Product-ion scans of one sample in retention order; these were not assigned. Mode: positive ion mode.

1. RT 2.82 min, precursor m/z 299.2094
#mass;RelativeIntensity
198.2070;100
256.2301;21
281.3019;17
238.2511;13
267.2415;10
282.2654;10
155.1858;8
268.3368;7
225.2515;6
199.1039;5
241.2200;4
130.1116;3
211.1780;3

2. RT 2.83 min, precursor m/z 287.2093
#mass;RelativeIntensity
255.2469;100
269.3032;25
177.1699;17
243.0504;13
155.1868;9
138.9125;9
205.0100;8
213.0907;7
223.0483;6
270.2119;6
203.2150;6
137.1111;6
197.1473;5

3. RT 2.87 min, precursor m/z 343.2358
#mass;RelativeIntensity
201.1606;100
282.2440;96
343.2355;51
199.1447;29
116.0710;20
130.0867;4
197.1293;3

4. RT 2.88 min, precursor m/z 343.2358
#mass;RelativeIntensity
282.2691;100
201.1496;81
199.1636;15
325.3656;4

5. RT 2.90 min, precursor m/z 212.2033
#mass;RelativeIntensity
72.0749;100
152.1140;45
136.1454;36
138.0947;30
142.0225;17
180.1951;10

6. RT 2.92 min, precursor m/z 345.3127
#mass;RelativeIntensity
284.3487;100
201.1909;12
203.2393;10
202.2507;9
263.0846;4

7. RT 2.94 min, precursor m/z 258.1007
#mass;RelativeIntensity
258.0977;100
106.0819;3
142.9733;2
100.0351;2

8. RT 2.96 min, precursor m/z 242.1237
#mass;RelativeIntensity
224.1979;100
225.1621;75
214.1736;38
207.1277;22
184.1902;22
111.0265;17
157.1090;15
194.1384;10
101.1372;10
145.1388;8
117.0622;6
88.1130;6
182.2334;5
82.0057;5

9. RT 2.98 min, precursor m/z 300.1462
#mass;RelativeIntensity
283.2282;100
254.2573;96
282.3410;56
255.2556;31
169.1121;27
198.2064;26
281.3414;21
243.2693;21
203.1468;18
111.0698;14
268.3170;14
270.7491;10
207.2500;5
269.3382;4

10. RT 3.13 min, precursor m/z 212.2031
#mass;RelativeIntensity
136.1267;100
155.1899;49
194.2362;47
153.1934;43
150.1680;35
184.2015;26
180.1702;22
112.1214;19
179.1457;16
141.0558;14
128.1116;12
123.1197;6

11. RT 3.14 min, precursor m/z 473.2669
#mass;RelativeIntensity
456.3738;100
412.2953;44
424.2323;24
361.2194;20
413.4612;20
441.0996;20
437.4344;19
365.2688;18
455.4343;17
357.3046;12
176.1849;11
369.2795;11
382.2897;11
399.2665;9

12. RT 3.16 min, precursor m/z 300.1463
#mass;RelativeIntensity
300.1459;100
254.2130;7
255.2162;2
268.2661;1
203.1877;1
297.9300;1
186.8502;1
270.9076;1
139.0981;1

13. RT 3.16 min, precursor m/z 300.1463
#mass;RelativeIntensity
254.2233;100
282.1742;53
283.1745;46
265.0597;8
226.1023;8
240.1635;8
273.3026;6
257.2231;5
207.1086;5
173.0424;5
238.1121;4
238.9108;4
258.0841;3

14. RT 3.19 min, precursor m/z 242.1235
#mass;RelativeIntensity
225.1900;100
224.2456;83
150.9856;22
174.1902;17
214.1885;8
182.1900;7
87.9658;7
81.1120;4

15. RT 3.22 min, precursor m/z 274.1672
#mass;RelativeIntensity
257.1191;100
172.1866;90
256.2973;67
116.0894;25
148.9842;24
206.0998;23
193.1788;14
145.0069;14

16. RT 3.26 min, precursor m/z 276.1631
#mass;RelativeIntensity
218.1108;100
171.1272;42
248.2469;36
258.1550;19
216.2049;19
172.1975;16
230.2635;14
240.9986;12
213.2462;10
234.1492;9

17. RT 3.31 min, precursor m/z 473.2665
#mass;RelativeIntensity
456.3438;100
391.0058;36
455.2801;26
412.8839;25
393.1953;22
415.1845;22
368.2719;18
443.1915;15
441.3279;15
243.1763;12
218.2002;11
245.2468;10
329.1844;10
399.3920;10

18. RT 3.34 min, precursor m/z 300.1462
#mass;RelativeIntensity
254.3180;100
283.2600;28
240.2085;18
255.2687;10
225.0474;9
172.1809;9
109.1359;9
265.2474;8
181.0639;8
242.2941;5
95.1174;4
81.0421;4
165.1814;4
132.1564;4

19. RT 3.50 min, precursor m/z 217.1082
#mass;RelativeIntensity
173.1804;100
111.0738;80
155.1332;65
199.1986;41
159.0202;14
130.0017;9
181.2307;9
134.0809;7
156.1848;6
119.1041;6
157.0729;6

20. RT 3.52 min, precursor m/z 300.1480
#mass;RelativeIntensity
300.1462;100
254.2127;7
255.2157;2
289.3224;1
214.8103;1
213.7647;1
106.9828;1
215.8759;1

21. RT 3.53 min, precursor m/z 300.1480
#mass;RelativeIntensity
254.2004;100
283.2968;34
238.0371;23
255.2447;10
284.0942;6
125.0741;5
237.1004;4
264.1298;4
268.3177;4
200.0481;4
155.1444;4
158.1700;4
95.0874;3

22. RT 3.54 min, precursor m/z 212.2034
#mass;RelativeIntensity
72.0400;100
194.1480;83
153.1239;58
179.1403;54
195.1941;39
138.1122;32
140.1472;20
155.1097;16
129.9987;13
113.1147;12
180.1335;10
152.1190;9
107.8518;4

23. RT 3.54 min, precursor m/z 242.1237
#mass;RelativeIntensity
224.2805;100
155.1887;41
183.0201;33
207.0961;27
200.1660;19
81.1154;13
123.0928;9
185.1712;9

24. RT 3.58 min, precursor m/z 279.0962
#mass;RelativeIntensity
195.0673;100
89.0438;93
205.0832;69
133.0771;52
261.2854;38
204.0898;34
177.1291;32
243.2622;32
260.2685;25
217.1523;24
149.0053;24
223.0681;23
173.0910;22
165.1848;17

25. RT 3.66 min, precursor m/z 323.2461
#mass;RelativeIntensity
239.1121;100
133.0046;88
173.1110;54
89.0453;53
217.1556;43
177.1035;34
235.1408;11
129.0080;10
221.1284;10
279.2286;9
305.2244;6
195.1088;4
117.1399;4

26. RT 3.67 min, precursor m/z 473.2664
#mass;RelativeIntensity
456.3308;100
391.2137;41
415.3089;29
237.2476;19
445.3592;17
437.7255;15
386.3715;14
455.1419;12
327.2113;11
247.2133;11
161.1061;10
357.0838;10
311.0423;8
353.2513;8

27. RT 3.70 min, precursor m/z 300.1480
#mass;RelativeIntensity
283.2349;100
281.2170;97
282.2413;80
254.2145;40
241.2726;32
257.0600;31
222.2765;23
227.2585;17
169.2066;15
226.2154;14
239.2242;12
121.1627;9
113.0939;5
269.2355;4

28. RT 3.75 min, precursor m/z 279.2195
#mass;RelativeIntensity
195.0914;100
89.0294;46
133.0702;44
173.1410;36
177.1573;31
217.1814;10
151.1020;5
205.0925;4
261.1949;3
129.0209;3

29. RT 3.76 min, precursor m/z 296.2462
#mass;RelativeIntensity
279.2847;100
278.2642;35
236.1631;17
243.2778;15
240.1438;11
268.3353;10
186.1731;10
242.1999;9
263.7906;9
114.0880;7
167.1690;6
269.2028;6
159.0989;6
109.1227;5

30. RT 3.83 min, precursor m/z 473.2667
#mass;RelativeIntensity
415.2335;100
455.2118;28
357.1671;27
390.8884;27
404.9546;23
339.4083;21
456.4371;18
342.3259;18
172.0139;18
413.1440;16
399.3037;14
345.3946;13
347.2944;13
429.0652;12

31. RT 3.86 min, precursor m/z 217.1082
#mass;RelativeIntensity
173.1653;100
155.1445;37
199.0714;29
176.0197;13
157.9998;10
124.9608;8
110.9026;5

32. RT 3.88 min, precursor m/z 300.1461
#mass;RelativeIntensity
283.3168;100
281.3175;28
243.2278;13
257.2870;9
284.1762;7
268.2062;6
271.9253;4
67.0815;4
265.2738;3
255.1973;3
95.1300;3

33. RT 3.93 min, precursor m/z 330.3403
#mass;RelativeIntensity
330.3382;100
183.0504;1
145.1051;1
322.1583;1
182.1224;1
240.9935;1
258.0970;1

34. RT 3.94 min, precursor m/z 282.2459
#mass;RelativeIntensity
282.2441;100
212.0694;4
221.7459;3
145.8685;2
182.1011;2
126.1507;2

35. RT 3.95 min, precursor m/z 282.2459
#mass;RelativeIntensity
265.2040;100
264.3055;88
212.1532;75
222.2519;26
219.1882;15
208.2224;12
150.8284;11
181.1104;9
164.1772;6
134.1440;4
149.1114;4
98.0951;3

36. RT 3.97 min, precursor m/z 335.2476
#mass;RelativeIntensity
274.1943;100
238.2176;79
335.2469;26
299.2701;5

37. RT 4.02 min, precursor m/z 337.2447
#mass;RelativeIntensity
276.1913;100
238.2174;58
337.2445;56
299.2726;8
240.2240;3

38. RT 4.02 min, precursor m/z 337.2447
#mass;RelativeIntensity
276.1501;100
299.2803;27
238.2105;19
275.1664;10
300.3565;4
301.3608;3

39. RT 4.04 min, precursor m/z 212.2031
#mass;RelativeIntensity
136.1464;100
195.1904;44
178.8436;38
194.1314;35
141.1872;28
148.1495;14

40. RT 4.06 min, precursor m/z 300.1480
#mass;RelativeIntensity
282.1951;100
281.3254;86
238.2023;85
283.2805;61
239.2665;37
264.2244;30
200.1236;27
225.2147;19
74.1022;19
194.2272;12
243.2233;9
254.1544;9
240.1093;8
271.2440;7

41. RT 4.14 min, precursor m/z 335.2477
#mass;RelativeIntensity
238.2177;100
274.1944;95
335.2471;21
299.2688;8

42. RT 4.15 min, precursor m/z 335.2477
#mass;RelativeIntensity
274.1866;100
299.2367;32

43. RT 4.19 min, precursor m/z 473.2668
#mass;RelativeIntensity
391.0935;100
456.3103;89
455.0871;89
441.4626;78
357.1779;56
288.0705;45
437.2700;44
369.2333;32
384.4456;30
343.2932;29
349.0803;29
428.8787;23
427.3974;23
283.2605;23

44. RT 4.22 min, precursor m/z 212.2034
#mass;RelativeIntensity
195.2288;100
153.1953;42
148.1751;22
152.0895;19
178.1692;16
99.1328;14
123.1528;12
85.0543;12
123.9708;7

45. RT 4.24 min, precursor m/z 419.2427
#mass;RelativeIntensity
401.1336;100
275.1744;73
293.1566;63
402.2002;60
361.0384;41
337.1941;35
359.1293;32
271.2529;26
410.8513;25
375.2671;25
376.2583;20
229.0784;20
167.0635;17
149.0695;17

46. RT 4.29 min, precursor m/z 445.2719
#mass;RelativeIntensity
429.1283;100
428.5085;35
363.0390;29
427.2844;22
388.1477;19
359.8401;17
385.1301;16
384.3424;15
436.6970;14
387.2132;11
369.2743;9
367.3313;8
311.2017;7
295.8202;7

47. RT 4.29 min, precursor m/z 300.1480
#mass;RelativeIntensity
300.1457;100
282.2480;1
154.8939;1
142.0636;1
242.8831;1
105.9231;1

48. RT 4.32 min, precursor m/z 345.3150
#mass;RelativeIntensity
284.2596;100
345.3131;14
226.2177;11
266.2485;5
104.9926;4

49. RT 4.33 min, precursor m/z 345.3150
#mass;RelativeIntensity
284.2304;100
327.3140;36
119.0306;12

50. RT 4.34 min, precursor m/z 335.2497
#mass;RelativeIntensity
274.1946;100
238.2177;60
335.2477;20
299.2707;7

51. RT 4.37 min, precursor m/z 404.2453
#mass;RelativeIntensity
387.3250;100
386.4073;68
235.2364;43
330.2517;15
288.3582;11
196.2270;9
360.3154;7
348.3418;6
225.1353;6
368.3545;6
216.2473;5
316.7879;5
363.0670;5
346.1024;5

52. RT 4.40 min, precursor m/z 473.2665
#mass;RelativeIntensity
415.1481;100
456.3875;67
412.8955;44
454.5258;40
429.2263;25
404.9741;18
321.3195;16
391.1205;15
237.0663;13
271.2746;12
455.4515;11
244.9404;9
387.9792;9
241.0660;8

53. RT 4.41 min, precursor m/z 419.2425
#mass;RelativeIntensity
402.2249;100
127.1381;90
359.2557;65
275.2058;49
238.2121;44
351.9604;43
384.2540;42
318.0753;41
293.2413;35
378.1093;31
149.0231;31
375.4311;30
260.7101;28
387.3012;14

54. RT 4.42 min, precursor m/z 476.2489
#mass;RelativeIntensity
459.3886;100
135.1152;19
430.1216;11
324.3370;8
391.2173;8
336.3335;8
432.3763;7
458.4154;7
441.4100;7
442.3974;6
421.2287;5
364.2778;5
362.3549;5
158.1021;5

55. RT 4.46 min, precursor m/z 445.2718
#mass;RelativeIntensity
429.2470;100
428.5237;28
384.2406;24
387.3510;22
363.0508;18
385.4506;15
369.3551;15
240.9585;13
434.0225;9
325.2974;7
412.4946;6
311.2202;6
153.0273;5
315.2042;5

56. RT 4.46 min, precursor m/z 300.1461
#mass;RelativeIntensity
300.1459;100
268.2650;1
179.1010;1
225.2477;1
170.2010;1

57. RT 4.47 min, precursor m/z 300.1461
#mass;RelativeIntensity
282.2892;100
283.2682;87
238.2828;37
254.2910;21
243.3044;17
208.1784;12
269.3114;10
227.1805;7
185.1673;6
123.0898;5
74.0119;4

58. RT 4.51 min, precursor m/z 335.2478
#mass;RelativeIntensity
274.1948;100
238.2176;31
335.2488;17
299.2713;5

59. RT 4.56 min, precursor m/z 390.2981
#mass;RelativeIntensity
329.2832;100
327.3092;84
300.3037;44
315.3288;42
160.1719;26
286.2970;26
266.3218;14
372.3821;10
301.3156;10
240.2434;6
287.1944;6
157.1456;5
314.6641;5
273.2564;5

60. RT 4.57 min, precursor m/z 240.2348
#mass;RelativeIntensity
150.1896;100
178.1352;61
166.1932;24
133.9383;22
204.1694;20
138.1503;15
198.9410;11
223.1674;11
206.2370;7

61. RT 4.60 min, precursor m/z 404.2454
#mass;RelativeIntensity
387.3175;100
386.6874;53
235.2379;36
385.6611;15
322.0309;6
133.0721;6
260.9329;5
287.2098;5
369.1855;4
346.1437;4
272.1205;4
344.3593;3
323.1118;3

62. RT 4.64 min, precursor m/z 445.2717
#mass;RelativeIntensity
429.1330;100
340.9616;29
428.0444;25
384.3408;22
436.8407;19
362.9834;15
147.0436;12
371.4014;9
426.7018;9
385.1240;9
361.0894;8
270.0916;7
207.1259;5
387.2737;5

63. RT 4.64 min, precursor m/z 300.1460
#mass;RelativeIntensity
300.1461;100
239.2503;2
282.2458;2
282.2836;1
268.2657;1
192.8008;1
122.0469;1
94.8761;1

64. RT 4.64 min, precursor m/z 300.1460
#mass;RelativeIntensity
282.2798;100
283.3030;32
240.2079;17
243.3090;11
125.0547;6
201.1051;6
200.1257;5
241.1647;4

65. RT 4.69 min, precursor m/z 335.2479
#mass;RelativeIntensity
274.1945;100
238.2172;19
335.2504;13
299.2716;6

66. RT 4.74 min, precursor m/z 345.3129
#mass;RelativeIntensity
327.3103;100
119.0699;46
284.2881;39
102.1304;11
242.2659;8

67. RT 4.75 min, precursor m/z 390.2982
#mass;RelativeIntensity
327.3295;100
329.2928;66
287.1870;57
301.2071;35
258.2405;26
266.3135;18
272.2788;14
160.1919;9
273.2759;7
315.3564;6
173.2238;6
244.1577;3

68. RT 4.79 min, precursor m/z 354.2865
#mass;RelativeIntensity
103.0238;100
175.1170;43
337.3297;13
336.2417;6
174.1848;5

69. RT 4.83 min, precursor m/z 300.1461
#mass;RelativeIntensity
300.1458;100
90.0552;2
282.2423;1
154.8729;1
135.9054;1
248.1060;1
107.9426;1
223.0541;1
122.9331;1
126.8437;1
237.0585;1

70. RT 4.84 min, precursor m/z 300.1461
#mass;RelativeIntensity
282.2683;100
283.2657;27
90.0866;19
264.2224;13
216.1935;9
239.3025;8
268.2909;8
238.2852;8
243.2486;7
257.2207;7
271.2517;5
225.2567;5
117.1179;5
269.3380;4

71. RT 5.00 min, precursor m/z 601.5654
#mass;RelativeIntensity
301.2711;100
584.4659;28
540.6573;22
542.1567;21
583.4758;20
437.2165;19
519.3267;16
543.3193;16
240.2266;12
541.2968;12
440.4055;10
201.0875;9
514.3851;9
517.1912;8

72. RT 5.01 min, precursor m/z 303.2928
#mass;RelativeIntensity
242.2556;100
241.2631;58
240.2560;18

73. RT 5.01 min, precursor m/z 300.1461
#mass;RelativeIntensity
282.2940;100
268.3267;53
99.1179;50
86.0177;16
265.0969;15
257.3138;12
71.0311;8
225.1662;8
89.9894;8
264.2289;7
271.0902;6
149.0791;5
222.8391;5
72.0026;4

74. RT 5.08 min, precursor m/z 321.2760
#mass;RelativeIntensity
215.1665;100
303.3496;54
283.3001;31
263.0501;13
123.1121;9
261.3051;6
145.1555;4
249.1877;4
276.3370;3
245.2893;3
125.0928;3

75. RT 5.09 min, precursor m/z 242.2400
#mass;RelativeIntensity
242.2393;100
132.1553;1
126.9167;1
207.1383;1
161.1223;1
216.2614;1
142.9602;1

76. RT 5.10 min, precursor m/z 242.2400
#mass;RelativeIntensity
225.2085;100
165.1902;37
156.8764;36
142.0814;20
123.0712;14
99.1075;14
195.0739;10
213.2517;9
106.1143;6

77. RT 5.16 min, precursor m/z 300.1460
#mass;RelativeIntensity
300.1458;100
90.0553;10
282.2436;4
211.2079;2
235.0665;1
297.7141;1

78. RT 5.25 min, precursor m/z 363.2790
#mass;RelativeIntensity
302.2259;100
266.2491;82
363.2784;22

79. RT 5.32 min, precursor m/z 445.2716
#mass;RelativeIntensity
429.2193;100
363.1499;61
427.3404;53
385.1560;35
387.0687;33
433.7489;25
428.3791;19
340.2251;15
436.8313;15
303.1064;13
429.9312;8
184.2122;6
197.1736;5
440.9521;5

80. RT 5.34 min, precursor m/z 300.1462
#mass;RelativeIntensity
300.1462;100
184.9987;1
113.8484;1
144.8758;1
98.0605;1

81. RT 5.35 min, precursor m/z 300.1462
#mass;RelativeIntensity
283.2276;100
282.2690;43
281.3090;16
240.2674;15
187.1908;14
158.1866;9
205.1591;8
263.1787;6
202.2437;5
257.2129;5
243.2790;5
184.2349;4
138.1395;4
229.0971;3

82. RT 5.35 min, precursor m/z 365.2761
#mass;RelativeIntensity
266.2491;100
304.2229;81
365.2760;20
268.2553;6
327.3027;4

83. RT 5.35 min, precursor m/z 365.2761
#mass;RelativeIntensity
304.1857;100
327.2532;17

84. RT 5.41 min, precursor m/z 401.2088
#mass;RelativeIntensity
340.3162;100
343.2845;47
392.4356;22
383.3531;20
339.1603;18
384.3435;18
363.3133;15
389.7653;14
393.3285;13
341.1808;12
237.8933;11
285.2730;10
300.2274;10
365.3409;10

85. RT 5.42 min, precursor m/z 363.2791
#mass;RelativeIntensity
266.2493;100
302.2262;59
363.2789;18
327.3025;6

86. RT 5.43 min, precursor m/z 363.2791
#mass;RelativeIntensity
302.2491;100
327.3285;29
266.2919;22

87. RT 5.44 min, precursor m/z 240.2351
#mass;RelativeIntensity
194.1564;100
180.1723;83
181.2338;64
208.1878;63
199.0961;57
137.0864;55
155.1014;52
222.9392;50
89.0931;43
182.1604;31
165.9824;7

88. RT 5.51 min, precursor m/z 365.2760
#mass;RelativeIntensity
266.2493;100
304.2231;40
365.2773;16
327.3020;7
268.2553;5

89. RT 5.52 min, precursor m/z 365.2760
#mass;RelativeIntensity
304.2681;100
327.3130;39
266.2785;25

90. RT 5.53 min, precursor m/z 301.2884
#mass;RelativeIntensity
240.2336;100
301.2868;16

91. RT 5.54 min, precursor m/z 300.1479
#mass;RelativeIntensity
300.1459;100
240.2334;1
282.2431;1
228.7511;1
216.8429;1
90.9759;1
186.7872;1
99.0837;1

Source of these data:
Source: Homo sapiens
MS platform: LTQ Orbitrap Velos
Preparation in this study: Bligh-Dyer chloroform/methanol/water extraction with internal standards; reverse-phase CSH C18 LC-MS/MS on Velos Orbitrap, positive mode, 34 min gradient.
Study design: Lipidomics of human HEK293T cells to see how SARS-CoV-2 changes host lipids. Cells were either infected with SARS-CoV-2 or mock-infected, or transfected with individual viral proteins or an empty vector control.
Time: 48 h
Treatment: viral protein NSP12 plasmid
Material: cells
Strain: HEK293T
Project: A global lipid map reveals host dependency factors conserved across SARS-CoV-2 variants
